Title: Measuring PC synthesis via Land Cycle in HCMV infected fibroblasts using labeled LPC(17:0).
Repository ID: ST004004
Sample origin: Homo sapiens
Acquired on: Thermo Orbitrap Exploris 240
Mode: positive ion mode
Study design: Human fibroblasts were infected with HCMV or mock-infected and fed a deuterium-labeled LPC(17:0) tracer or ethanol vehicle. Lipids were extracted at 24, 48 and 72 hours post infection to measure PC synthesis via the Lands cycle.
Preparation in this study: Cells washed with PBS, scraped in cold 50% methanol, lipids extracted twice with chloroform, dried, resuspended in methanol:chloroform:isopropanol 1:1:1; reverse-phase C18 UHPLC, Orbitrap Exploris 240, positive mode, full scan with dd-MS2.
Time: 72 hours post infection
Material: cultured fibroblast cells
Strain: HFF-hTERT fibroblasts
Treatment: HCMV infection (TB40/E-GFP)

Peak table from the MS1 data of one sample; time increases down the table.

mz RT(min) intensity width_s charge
846.694 9.57 1.3e5 21 -
719.558 9.57 1.0e5 6 1
510.460 9.57 1.0e5 6 -
780.707 9.57 9.4e4 11 1
725.639 9.57 6.3e4 3 -
840.683 9.57 6.2e4 8 -
771.571 9.57 5.8e4 4 -
768.707 9.59 3.0e5 6 1
537.488 9.59 1.6e5 5 1
1355.351 9.59 6.2e4 4 1
856.723 9.60 6.8e4 3 -
1352.352 9.60 4.9e4 4 -
369.352 9.61 5.5e4 7 -
847.697 9.63 7.4e4 21 -
699.595 9.64 7.1e4 6 -
881.717 9.64 6.8e4 25 -
858.693 9.65 2.4e5 6 1
880.676 9.65 9.7e4 7 1
972.740 9.65 6.3e4 37 -
902.657 9.67 6.0e4 4 -
1458.417 9.67 5.3e4 3 -
946.725 9.68 1.2e5 38 1
857.718 9.68 5.5e4 26 -
900.731 9.70 2.0e5 21 -
880.715 9.70 8.8e4 29 -
930.774 9.70 4.9e4 18 1
924.732 9.71 7.1e4 16 -
831.703 9.71 6.5e4 24 -
622.577 9.71 5.1e4 6 -
660.665 9.74 5.0e5 4 1
678.675 9.74 4.1e5 5 1
700.657 9.74 2.3e5 4 1
779.796 9.74 1.1e5 4 1
636.665 9.75 4.9e4 3 -
920.310 9.76 1.7e5 4 1
878.755 9.78 1.7e5 3 2
878.254 9.78 9.0e4 3 -
922.725 9.79 3.9e5 25 1
830.700 9.79 1.3e5 25 -
949.744 9.80 9.5e4 21 -
